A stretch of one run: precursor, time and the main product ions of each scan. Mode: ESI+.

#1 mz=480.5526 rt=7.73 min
175.9552   3
179.1776   3
226.9448   3
227.0841   3
228.2708   4
270.2810   3
270.3104   3
349.1543   4
440.1345   4
441.1257   8
441.2932   10
442.3014   5
478.5206   4
480.5484   100

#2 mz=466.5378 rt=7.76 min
226.9492   4
227.9562   8
254.2888   3
265.9662   4
366.8982   4
399.2107   5
423.1590   4
430.9088   7
452.1110   3
464.5183   5
464.9131   4
466.5338   100

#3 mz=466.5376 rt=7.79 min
226.9508   12
277.8332   8
295.9405   5
311.3132   6
326.8664   6
400.9989   8
424.4483   8
425.1497   5
427.2740   6
466.5356   100

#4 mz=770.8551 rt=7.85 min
158.9647   30
159.1229   12
226.9517   100
227.9591   10
352.9174   11
362.9208   22
430.9163   54
498.9035   29
527.7896   11
566.8860   25
567.8972   14
634.8796   20
669.2799   11
702.8638   14

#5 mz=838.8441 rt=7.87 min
158.9648   14
226.9511   100
227.9524   8
294.9393   12
362.9240   24
430.9137   39
461.1362   8
500.9118   10
566.8887   61
634.8765   30
702.8622   34
703.8687   9
770.8464   20
838.8333   14

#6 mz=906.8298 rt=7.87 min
158.9622   12
226.9516   100
294.9347   12
362.9242   29
430.9210   19
432.9327   13
498.8985   28
566.9022   18
634.8764   31
636.9830   10
702.8631   19
767.9031   11
787.5961   11
838.8448   10

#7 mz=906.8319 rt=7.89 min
158.9627   17
226.9539   100
362.9282   21
430.9150   32
494.5732   10
498.8995   12
566.8866   15
634.8777   37
636.8798   11
702.8590   24
770.8506   35
839.8336   10
862.7711   9
864.2567   9

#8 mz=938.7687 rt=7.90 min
158.9647   45
226.9508   100
227.9552   9
362.9196   24
460.2392   11
522.5948   15
566.8877   18
634.8667   23
635.9839   12
702.8712   17
734.8280   13
770.8477   15
838.7784   10
908.8171   11

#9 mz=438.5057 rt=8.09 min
186.2202   2
198.1017   3
204.0879   3
214.2477   3
242.2784   4
256.2221   2
301.1859   3
315.7920   3
321.8618   3
325.2414   3
371.0193   3
372.1857   3
438.5023   100

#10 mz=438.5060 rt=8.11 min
99.1188   1
139.9867   1
166.8954   1
186.1441   1
214.2553   1
234.7356   1
234.9003   1
242.2839   1
284.2991   1
299.9560   1
300.9254   1
417.9610   1
431.0996   1
438.5030   100

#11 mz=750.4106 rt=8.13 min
158.9662   4
226.9499   10
362.9277   3
430.9102   3
566.8876   3
693.3438   3
695.3506   3
709.3798   100
709.5134   3
710.3840   50
711.3787   54
712.3843   23
713.3804   3
750.4064   5

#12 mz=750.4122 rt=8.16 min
226.9488   8
430.9168   2
578.5225   2
631.4205   2
693.3434   4
694.3657   2
709.3787   100
710.3829   48
710.4905   2
711.3797   59
712.3837   15
713.3858   5
746.8593   2
750.4082   4

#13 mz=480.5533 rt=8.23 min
111.0539   8
125.8881   5
226.9585   7
227.9581   6
230.2537   5
230.9306   5
257.3036   6
343.2224   6
349.8692   5
439.1276   5
441.2988   18
463.5114   6
478.4951   5
480.5495   100

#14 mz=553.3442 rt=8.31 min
158.9659   6
226.9595   5
283.3139   6
299.2675   6
314.9442   5
342.3824   6
386.1884   7
441.2218   7
489.3005   5
497.2779   100
498.2803   55
499.2779   9
550.6240   12
550.7034   6

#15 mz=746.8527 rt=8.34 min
226.9550   2
265.1914   1
441.3052   1
472.9562   1
653.3262   3
654.3275   1
693.3524   2
693.9612   1
694.3491   2
709.3807   100
709.4959   1
709.6597   1
710.3835   30
711.3776   14

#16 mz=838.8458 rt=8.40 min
158.9658   21
226.9507   100
362.9233   16
398.1180   7
430.9136   54
498.9013   18
542.3600   8
566.8873   22
634.8727   17
672.6200   8
702.8670   26
760.2830   7
770.8438   17
838.8526   10

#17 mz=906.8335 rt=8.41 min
158.9630   15
226.9510   100
294.9370   11
362.9280   23
430.9178   9
494.5629   28
515.2266   9
566.8942   9
634.8719   36
635.9081   11
702.8602   25
764.8943   10
770.8622   24
771.8520   11

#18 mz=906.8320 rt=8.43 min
158.9641   13
216.9223   10
226.9522   100
227.9537   13
294.9359   11
362.9285   21
430.9109   18
494.5734   12
498.9069   10
566.8917   14
634.8697   32
702.8665   17
770.8446   20
838.8462   16

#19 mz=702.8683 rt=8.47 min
158.9646   18
226.9509   56
227.9562   5
228.9546   4
294.9386   5
362.9241   27
363.9265   4
430.9127   100
431.9127   6
498.8995   28
566.8880   15
634.8768   11
700.5270   4
702.8613   7

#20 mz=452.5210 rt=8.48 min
158.9614   12
166.1299   9
203.1278   11
215.2543   9
226.9521   9
227.9666   13
242.2999   10
250.9670   8
363.8202   9
377.2401   10
381.0924   9
413.2703   8
450.3012   8
452.5158   100

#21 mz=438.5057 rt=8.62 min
185.8865   2
205.0503   1
214.2543   4
243.9451   1
301.1760   2
304.8989   2
322.8622   1
336.3873   2
370.9622   2
371.1665   4
373.1740   2
377.2253   1
435.3920   2
438.5028   100

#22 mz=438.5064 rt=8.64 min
184.8865   1
186.2231   1
214.2511   1
242.2820   2
242.8489   1
252.8754   1
255.8752   1
316.1566   2
322.8590   2
371.1628   3
406.2085   1
436.2228   2
436.5153   1
438.5027   100

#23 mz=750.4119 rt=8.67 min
208.1342   5
226.9502   27
430.9168   14
454.1240   5
693.3530   7
709.3790   100
710.3803   69
711.3816   48
711.4539   6
712.3799   25
746.8516   7
747.8430   5
747.8636   6
750.4038   14

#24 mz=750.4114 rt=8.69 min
158.9657   12
226.9499   10
318.8623   8
495.5567   6
566.8842   9
709.3774   100
710.3826   31
711.3825   46
711.5663   6
712.3788   17
713.3783   6
746.8442   7
747.8469   15
750.4044   6

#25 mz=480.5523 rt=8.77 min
141.9530   6
145.0429   6
226.9479   5
228.2354   10
249.1421   7
256.2607   12
285.0248   6
341.1974   6
438.4915   5
439.1289   10
441.2996   10
477.0813   7
478.5343   9
480.5476   100

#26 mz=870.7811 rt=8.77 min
67.0018   10
158.9642   40
226.9509   100
228.9568   11
252.8713   15
362.9324   25
370.9892   16
430.9089   36
431.9154   15
498.9082   18
566.8911   36
634.8735   23
802.8117   11
867.5504   18

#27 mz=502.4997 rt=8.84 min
162.9921   5
184.8872   11
226.9535   5
228.9594   5
253.8699   6
263.1238   5
321.8606   6
363.9304   5
388.8601   9
412.9103   6
499.2909   6
500.3588   11
500.5284   9
502.4929   100

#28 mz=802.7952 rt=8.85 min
158.9627   31
210.1803   13
226.9499   100
316.2093   10
324.9039   10
353.8409   11
362.9251   22
430.9135   51
498.9026   27
523.6040   12
535.7562   11
566.8850   30
634.8631   10
672.6053   10

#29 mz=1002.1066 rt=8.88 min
197.0218   14
226.9503   38
362.9262   28
430.9110   15
522.5942   100
523.5403   12
523.5967   42
524.6038   14
566.8958   13
702.8612   23
727.2418   14
770.8442   15
818.2908   12
838.8400   14

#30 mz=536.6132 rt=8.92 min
102.0973   9
158.9616   9
197.0835   9
226.9550   9
228.9506   10
230.9244   9
248.9283   9
282.3161   10
284.2873   9
284.3370   10
362.9101   11
492.5500   11
534.5635   16
536.6102   100

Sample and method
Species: Cyanobacteria
Acquired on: maXis
Preparation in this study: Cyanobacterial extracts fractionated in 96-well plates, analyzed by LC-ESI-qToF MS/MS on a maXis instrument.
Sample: method: LC-ESI-qToF MS/MS, maXis
Dataset: Cyanobacteria
Accession: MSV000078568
